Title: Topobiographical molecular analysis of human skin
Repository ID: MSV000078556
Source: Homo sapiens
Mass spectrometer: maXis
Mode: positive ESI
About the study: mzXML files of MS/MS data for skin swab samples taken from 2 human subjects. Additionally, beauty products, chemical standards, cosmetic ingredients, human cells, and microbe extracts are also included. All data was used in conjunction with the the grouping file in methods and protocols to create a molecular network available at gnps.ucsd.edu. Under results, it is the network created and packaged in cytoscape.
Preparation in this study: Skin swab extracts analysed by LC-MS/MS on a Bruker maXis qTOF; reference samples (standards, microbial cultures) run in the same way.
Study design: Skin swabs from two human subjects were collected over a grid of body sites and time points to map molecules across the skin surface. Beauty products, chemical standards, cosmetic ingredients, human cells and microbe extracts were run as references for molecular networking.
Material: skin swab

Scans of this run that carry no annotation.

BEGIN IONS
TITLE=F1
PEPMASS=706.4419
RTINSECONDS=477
105.035 51
156.071 48
163.072 52
173.078 58
217.105 69
218.108 41
283.262 132
344.154 51
345.305 49
365.134 999
366.137 216
367.141 62
390.179 46
433.206 179
499.349 58
542.432 61
543.431 51
561.393 104
END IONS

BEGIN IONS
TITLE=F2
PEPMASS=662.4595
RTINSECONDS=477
105.027 585
117.090 683
167.062 634
219.048 609
269.241 999
299.739 561
309.210 561
337.109 804
353.244 975
361.208 585
364.253 609
365.134 707
366.146 731
385.242 634
463.773 585
527.495 658
641.501 829
660.611 951
END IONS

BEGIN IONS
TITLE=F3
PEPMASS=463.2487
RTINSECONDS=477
91.050 99
107.083 103
129.049 86
149.019 90
163.082 82
207.210 99
209.114 173
225.181 99
242.167 86
253.164 115
285.285 86
297.279 103
383.310 999
383.440 86
384.314 354
403.345 90
443.353 95
446.372 169
END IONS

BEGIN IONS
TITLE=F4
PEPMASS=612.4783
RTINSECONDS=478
133.084 118
177.109 111
221.136 64
265.164 46
269.280 40
309.188 34
313.308 104
357.333 100
371.226 155
372.228 32
595.475 999
596.479 362
597.482 89
END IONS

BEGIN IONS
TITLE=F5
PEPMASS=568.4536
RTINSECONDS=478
133.084 121
134.086 41
177.108 42
221.135 92
265.163 47
283.174 66
313.308 105
314.309 35
327.201 139
328.201 34
357.333 125
551.450 999
552.451 433
553.453 65
END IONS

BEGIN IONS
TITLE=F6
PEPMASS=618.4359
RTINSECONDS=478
112.088 567
121.099 594
151.108 567
151.147 729
157.120 837
167.139 702
223.091 567
246.140 594
257.239 621
276.188 756
281.236 999
283.267 567
353.264 621
401.243 648
426.388 594
598.470 810
615.381 594
616.432 594
END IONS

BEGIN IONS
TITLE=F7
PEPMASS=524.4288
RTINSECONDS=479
133.085 87
177.109 84
283.173 273
284.176 30
313.306 96
357.334 35
507.422 999
508.424 269
509.431 101
END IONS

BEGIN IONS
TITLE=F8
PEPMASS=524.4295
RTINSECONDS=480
133.084 173
177.110 156
283.174 161
284.176 33
313.308 107
314.312 36
507.423 999
508.426 258
509.428 62
END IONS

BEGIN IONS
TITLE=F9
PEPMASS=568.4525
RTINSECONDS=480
133.085 87
177.109 100
221.134 73
222.139 45
269.275 48
283.173 46
313.304 61
314.313 66
327.197 239
328.203 56
357.331 100
463.393 35
507.423 54
518.546 37
551.449 999
552.453 219
553.454 98
554.463 45
END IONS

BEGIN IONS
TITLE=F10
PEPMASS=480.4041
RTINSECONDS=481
133.084 145
177.089 62
177.111 79
195.116 34
225.253 34
239.147 268
269.283 43
313.304 73
314.307 32
463.397 999
464.401 210
465.403 52
END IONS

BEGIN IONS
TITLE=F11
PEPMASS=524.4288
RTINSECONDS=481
133.084 104
177.110 117
221.137 31
225.258 36
283.175 242
284.176 37
313.310 152
357.336 76
463.394 32
507.424 999
508.428 246
509.431 56
END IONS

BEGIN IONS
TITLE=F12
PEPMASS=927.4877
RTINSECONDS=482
147.043 628
151.143 656
168.097 714
200.119 714
240.166 599
267.170 599
279.080 656
337.110 884
351.183 599
358.211 628
435.215 884
455.343 599
485.275 856
491.329 628
811.688 742
923.020 999
924.578 827
925.573 742
END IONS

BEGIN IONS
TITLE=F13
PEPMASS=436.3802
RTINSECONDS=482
133.085 126
177.110 109
195.122 316
196.124 48
313.310 38
419.371 999
420.375 208
421.379 42
END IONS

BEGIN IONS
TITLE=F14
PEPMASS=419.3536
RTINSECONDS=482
97.098 82
105.067 86
107.069 180
111.117 97
119.086 94
125.132 94
133.083 599
134.085 157
141.164 90
151.094 270
155.176 153
167.180 86
177.110 438
195.121 999
196.122 172
225.260 109
299.130 90
310.123 86
END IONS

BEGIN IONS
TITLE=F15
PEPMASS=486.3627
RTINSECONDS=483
91.048 297
107.085 344
165.092 297
172.092 390
177.119 312
179.102 375
195.115 687
206.161 312
215.119 422
310.098 312
405.000 328
405.358 952
406.355 328
427.351 999
453.347 593
469.235 390
483.240 375
484.434 422
END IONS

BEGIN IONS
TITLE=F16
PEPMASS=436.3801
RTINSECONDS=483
133.084 123
177.110 74
195.121 372
313.306 44
419.371 999
420.373 251
421.373 47
END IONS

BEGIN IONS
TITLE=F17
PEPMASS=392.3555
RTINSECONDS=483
107.066 31
113.133 37
133.084 328
134.088 60
151.095 999
152.099 136
169.194 36
183.210 32
225.256 68
313.306 94
375.345 932
376.348 285
377.352 55
END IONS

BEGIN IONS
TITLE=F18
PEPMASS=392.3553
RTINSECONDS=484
107.072 53
111.114 43
133.084 446
141.161 50
151.095 991
152.101 101
251.044 58
269.289 44
313.304 60
314.309 38
337.101 35
375.345 999
376.349 196
END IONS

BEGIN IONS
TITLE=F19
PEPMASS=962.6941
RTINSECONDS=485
115.111 536
135.085 634
168.109 512
173.150 902
174.077 536
231.194 999
257.226 536
261.107 585
273.180 536
285.074 536
289.232 756
291.217 756
294.936 585
341.266 561
347.276 756
459.284 536
635.428 585
945.706 877
END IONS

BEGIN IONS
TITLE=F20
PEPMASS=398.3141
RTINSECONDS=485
130.074 759
142.071 759
161.127 799
176.119 999
178.167 959
186.133 799
203.126 879
261.105 879
277.253 759
313.278 799
351.257 919
365.171 879
382.371 759
395.379 839
396.324 759
396.373 759
END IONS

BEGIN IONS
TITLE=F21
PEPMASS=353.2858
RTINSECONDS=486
97.065 418
99.062 418
111.115 418
141.091 418
150.981 490
177.123 399
199.170 436
201.164 363
225.035 363
295.284 418
307.269 418
311.076 381
312.324 672
313.287 399
331.302 999
332.246 418
332.304 436
351.220 490
END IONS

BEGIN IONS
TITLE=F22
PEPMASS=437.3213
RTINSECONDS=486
121.062 581
123.118 628
141.110 604
146.104 651
147.110 720
157.093 813
161.128 999
173.087 628
187.146 976
195.118 767
209.131 906
213.159 604
233.081 813
281.192 697
419.210 651
419.377 628
420.374 837
435.298 906
END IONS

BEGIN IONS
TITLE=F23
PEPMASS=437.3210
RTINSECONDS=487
119.081 386
132.086 386
133.087 684
133.103 386
159.115 386
173.128 999
180.091 403
195.121 666
196.112 386
196.134 386
197.121 403
207.113 701
210.142 473
231.139 421
263.178 403
283.231 456
419.357 526
435.305 491
END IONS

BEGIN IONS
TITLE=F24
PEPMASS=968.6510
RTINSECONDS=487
113.055 456
168.096 500
187.067 456
209.142 651
231.193 456
275.208 586
298.154 478
336.131 630
365.132 630
503.558 456
505.000 521
514.363 565
519.362 456
521.380 521
606.865 456
777.443 478
964.739 999
965.736 782
END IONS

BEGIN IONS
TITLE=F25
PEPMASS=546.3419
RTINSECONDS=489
95.085 86
121.108 98
124.987 86
137.131 98
167.111 101
176.967 90
237.000 101
239.145 156
240.151 98
261.102 86
289.197 90
449.382 999
450.385 546
451.378 94
466.407 336
467.416 199
468.344 105
546.343 140
END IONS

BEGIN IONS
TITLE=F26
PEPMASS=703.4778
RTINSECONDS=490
133.089 52
157.083 36
163.072 143
164.075 36
201.124 33
337.104 51
343.151 50
359.227 31
360.178 50
365.134 999
366.135 105
603.468 55
699.496 31
700.627 45
701.411 37
701.491 70
701.622 33
END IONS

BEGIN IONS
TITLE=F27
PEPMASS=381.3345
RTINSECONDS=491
107.082 301
130.072 930
131.086 315
133.099 547
156.093 315
159.114 999
161.158 328
171.121 383
185.133 506
213.161 452
215.179 479
223.142 383
227.172 356
241.194 438
255.205 588
261.256 520
301.290 328
363.263 315
END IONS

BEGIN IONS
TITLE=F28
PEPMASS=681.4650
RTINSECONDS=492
337.103 508
338.104 149
339.108 43
365.135 999
366.136 244
367.139 38
END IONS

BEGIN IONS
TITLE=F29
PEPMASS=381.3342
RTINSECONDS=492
123.117 359
130.079 320
131.080 410
133.098 999
145.103 474
146.103 295
147.115 602
151.150 359
172.990 307
199.153 384
202.183 307
233.226 743
242.197 423
255.059 307
275.181 320
275.266 423
301.289 346
344.667 307
END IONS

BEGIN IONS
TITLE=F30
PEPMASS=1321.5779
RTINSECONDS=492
105.032 571
111.043 402
119.092 337
203.123 311
270.106 350
317.976 324
377.193 999
391.247 324
431.243 337
469.283 324
470.229 311
500.182 311
571.181 311
746.465 337
1090.540 376
1316.699 389
1317.678 610
1319.221 311
END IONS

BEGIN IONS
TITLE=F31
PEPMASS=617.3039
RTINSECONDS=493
142.935 418
239.084 401
265.103 401
281.245 344
309.125 270
337.100 295
361.269 573
449.323 532
493.334 254
493.417 262
497.377 999
498.376 360
513.376 368
514.381 278
538.369 442
538.467 319
615.440 426
615.569 278
END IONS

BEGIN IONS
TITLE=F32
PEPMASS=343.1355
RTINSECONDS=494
105.033 407
163.073 999
164.078 110
209.148 63
239.246 60
291.188 66
292.210 63
309.201 72
340.391 147
341.172 53
341.237 47
341.266 69
341.356 60
END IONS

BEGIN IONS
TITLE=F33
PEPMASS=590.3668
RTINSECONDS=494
117.091 100
133.082 71
139.110 68
152.097 89
215.125 78
283.168 121
403.201 96
491.328 71
493.406 599
494.414 235
495.368 82
510.434 999
511.435 418
512.447 164
515.391 157
554.414 93
576.433 71
588.412 93
END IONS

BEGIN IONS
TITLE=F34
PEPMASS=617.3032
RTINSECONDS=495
142.937 517
195.060 333
221.134 319
237.073 347
239.088 262
243.117 283
281.247 276
284.268 361
309.286 354
405.279 248
449.315 418
453.354 290
497.378 999
498.385 560
513.378 581
537.370 340
538.462 595
615.456 418
END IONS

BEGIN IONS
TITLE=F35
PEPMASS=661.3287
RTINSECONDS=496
142.936 483
219.200 203
221.075 186
224.161 186
227.196 313
228.979 203
239.084 347
265.094 195
287.150 389
333.769 212
337.099 186
365.134 661
405.293 313
541.407 999
542.409 347
557.404 229
620.412 186
659.407 195
END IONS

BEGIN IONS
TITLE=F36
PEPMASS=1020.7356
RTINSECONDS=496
109.061 866
127.073 799
173.150 699
175.091 766
175.128 699
207.095 699
243.179 866
261.150 733
289.239 999
389.306 899
397.250 733
531.353 799
538.330 866
543.472 833
593.305 733
600.440 699
993.200 733
1017.691 766
END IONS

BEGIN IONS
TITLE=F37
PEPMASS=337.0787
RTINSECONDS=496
154.136 143
186.160 171
225.210 136
257.248 150
298.309 999
299.306 300
320.230 171
321.309 143
335.340 157
END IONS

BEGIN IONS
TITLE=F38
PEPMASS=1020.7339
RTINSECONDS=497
156.976 617
174.156 617
181.100 735
190.114 646
231.196 970
251.083 970
261.115 617
289.193 735
343.092 705
349.255 735
349.281 764
365.125 999
391.050 646
405.327 764
468.300 617
565.393 617
613.380 735
1004.745 793
END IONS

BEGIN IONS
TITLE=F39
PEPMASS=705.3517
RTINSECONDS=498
107.040 37
142.941 43
163.072 66
221.071 40
265.101 50
343.164 41
360.173 52
365.134 999
366.135 158
367.148 50
371.168 44
406.746 39
530.370 37
541.410 46
585.432 159
586.438 75
604.448 70
703.548 37
END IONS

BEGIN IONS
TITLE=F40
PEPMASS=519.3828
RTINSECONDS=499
101.060 122
115.113 138
173.153 138
199.170 122
231.190 138
269.717 175
289.236 166
298.738 126
299.238 171
385.815 114
510.889 999
511.390 544
511.890 219
511.939 126
513.365 288
513.856 191
513.887 122
516.421 130
END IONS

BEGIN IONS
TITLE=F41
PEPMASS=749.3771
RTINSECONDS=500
173.153 326
231.191 369
283.113 652
289.250 293
299.732 304
309.129 337
337.104 282
365.132 358
365.285 293
449.313 347
541.412 413
629.457 988
630.460 999
631.466 326
648.468 554
649.481 467
747.527 347
747.588 315
END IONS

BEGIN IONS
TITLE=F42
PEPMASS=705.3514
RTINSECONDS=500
105.031 41
163.073 119
164.082 34
239.078 32
337.108 32
338.106 34
365.134 999
366.135 300
585.431 160
586.435 78
587.442 37
603.436 32
625.421 31
702.521 31
END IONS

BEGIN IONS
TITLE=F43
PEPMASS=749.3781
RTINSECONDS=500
231.199 293
233.175 237
239.085 245
241.198 168
251.124 272
283.264 182
309.134 182
337.104 300
470.360 182
559.420 175
629.458 999
630.461 300
631.467 210
648.473 461
649.469 230
744.065 272
747.555 217
747.659 210
END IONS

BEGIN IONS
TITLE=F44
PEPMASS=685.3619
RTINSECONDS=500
149.006 169
149.096 217
177.090 201
181.052 177
203.089 201
231.003 193
235.057 177
243.865 169
271.215 185
293.282 169
338.117 242
380.208 193
452.868 209
520.921 177
522.302 177
603.439 999
604.447 370
605.453 193
END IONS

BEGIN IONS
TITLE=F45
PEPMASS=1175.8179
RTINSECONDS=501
161.129 41
247.236 38
299.271 32
397.381 263
398.384 215
399.389 44
594.475 149
595.469 98
596.485 52
599.427 999
600.430 413
601.433 62
617.427 39
990.228 30
END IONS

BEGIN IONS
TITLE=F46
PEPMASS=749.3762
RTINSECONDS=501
214.155 161
269.251 231
283.114 210
289.336 168
298.731 189
299.238 175
303.229 168
343.299 175
365.145 251
385.811 203
449.317 237
585.445 203
629.456 999
630.462 552
631.458 189
648.474 363
649.472 286
747.557 244
END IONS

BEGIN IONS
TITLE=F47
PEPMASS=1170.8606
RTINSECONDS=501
135.116 50
149.133 60
161.132 104
203.176 55
257.222 68
261.253 99
275.275 58
277.296 42
288.282 57
365.131 46
397.381 999
398.384 452
399.391 93
594.469 407
595.477 137
596.481 96
599.424 525
600.429 171
END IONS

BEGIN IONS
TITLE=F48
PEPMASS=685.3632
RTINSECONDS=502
91.054 366
101.060 400
105.034 333
107.966 849
121.099 366
124.048 333
129.050 350
141.110 449
155.106 383
177.091 716
211.146 416
233.171 449
309.283 366
321.249 383
599.423 916
601.454 383
603.448 999
604.454 650
END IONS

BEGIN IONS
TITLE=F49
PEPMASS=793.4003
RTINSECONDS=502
142.938 156
170.964 156
184.074 156
195.055 170
219.065 150
220.140 170
242.068 150
277.246 150
344.227 163
365.133 231
366.137 204
673.486 999
674.493 421
691.487 299
692.503 265
693.469 217
713.522 183
751.432 156
END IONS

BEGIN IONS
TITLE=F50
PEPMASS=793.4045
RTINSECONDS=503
135.006 271
145.904 271
149.133 321
176.969 271
195.103 247
271.247 259
299.257 271
365.139 321
367.305 247
377.306 259
392.238 247
399.258 321
616.461 284
673.485 999
674.482 814
692.492 580
728.173 259
736.151 259
END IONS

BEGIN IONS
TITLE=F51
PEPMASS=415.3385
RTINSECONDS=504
107.083 657
121.096 714
123.115 600
131.085 714
144.094 857
171.118 600
172.123 999
175.115 914
197.993 657
199.139 600
201.167 628
216.945 628
227.205 628
272.204 600
328.228 628
373.062 828
389.251 600
412.352 771
END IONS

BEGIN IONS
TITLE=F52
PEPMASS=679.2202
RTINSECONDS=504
105.066 34
183.091 36
199.113 38
217.168 34
261.047 36
283.257 45
284.261 34
313.275 38
337.103 464
337.208 48
338.102 238
365.134 999
365.992 36
366.137 255
367.141 102
395.275 42
452.369 44
677.570 48
END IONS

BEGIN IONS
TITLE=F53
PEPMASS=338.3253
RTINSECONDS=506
95.084 280
109.102 464
111.114 360
114.090 256
125.128 296
142.121 272
165.160 272
197.191 232
198.186 208
212.198 512
225.142 224
226.221 336
233.234 368
283.280 312
303.303 455
321.315 999
322.321 352
323.316 240
END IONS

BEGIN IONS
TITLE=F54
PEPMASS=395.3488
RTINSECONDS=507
91.056 248
131.087 220
133.099 924
135.116 209
139.148 256
145.099 409
146.103 212
147.118 315
157.098 220
159.115 437
174.135 248
187.144 334
199.145 330
241.191 358
275.267 311
283.237 248
289.291 256
393.293 999
END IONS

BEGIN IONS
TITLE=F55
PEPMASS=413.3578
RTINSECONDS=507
107.067 204
121.099 123
132.091 136
135.115 241
144.089 127
147.079 141
151.147 173
157.101 132
161.132 145
173.130 168
177.126 168
186.136 123
247.240 145
353.316 327
395.365 999
396.373 318
397.368 182
411.357 758
END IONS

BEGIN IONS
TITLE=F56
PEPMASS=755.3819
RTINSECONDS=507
243.183 32
277.105 32
343.150 34
365.135 999
366.137 323
367.141 122
367.283 35
752.475 38
END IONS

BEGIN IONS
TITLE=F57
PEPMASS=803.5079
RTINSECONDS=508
117.089 80
149.021 209
149.057 78
189.010 96
211.111 72
233.116 78
280.170 67
337.099 99
343.155 70
365.130 145
413.264 999
414.177 70
414.265 327
415.262 99
431.273 75
455.249 67
491.487 70
619.081 72
END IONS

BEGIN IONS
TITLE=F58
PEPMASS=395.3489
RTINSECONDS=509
105.068 350
125.131 250
131.083 287
133.099 556
145.100 675
146.101 287
147.115 231
149.131 256
159.116 999
161.131 237
227.180 281
241.192 312
255.208 262
256.214 231
283.241 306
289.290 350
315.305 306
393.299 518
END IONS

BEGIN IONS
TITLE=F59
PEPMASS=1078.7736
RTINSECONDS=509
115.107 721
117.090 777
141.110 749
159.083 694
199.153 777
217.186 638
231.198 721
255.230 583
289.234 943
337.101 999
365.129 638
439.280 666
440.765 666
455.226 583
511.407 583
515.391 583
742.379 666
969.670 666
END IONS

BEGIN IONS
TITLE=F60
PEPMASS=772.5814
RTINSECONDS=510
109.101 674
157.123 549
175.096 599
177.108 575
203.126 824
211.238 624
245.224 575
261.108 549
301.124 799
307.857 599
337.108 874
365.129 724
372.225 549
397.377 549
432.432 774
486.804 549
755.590 899
756.592 999
END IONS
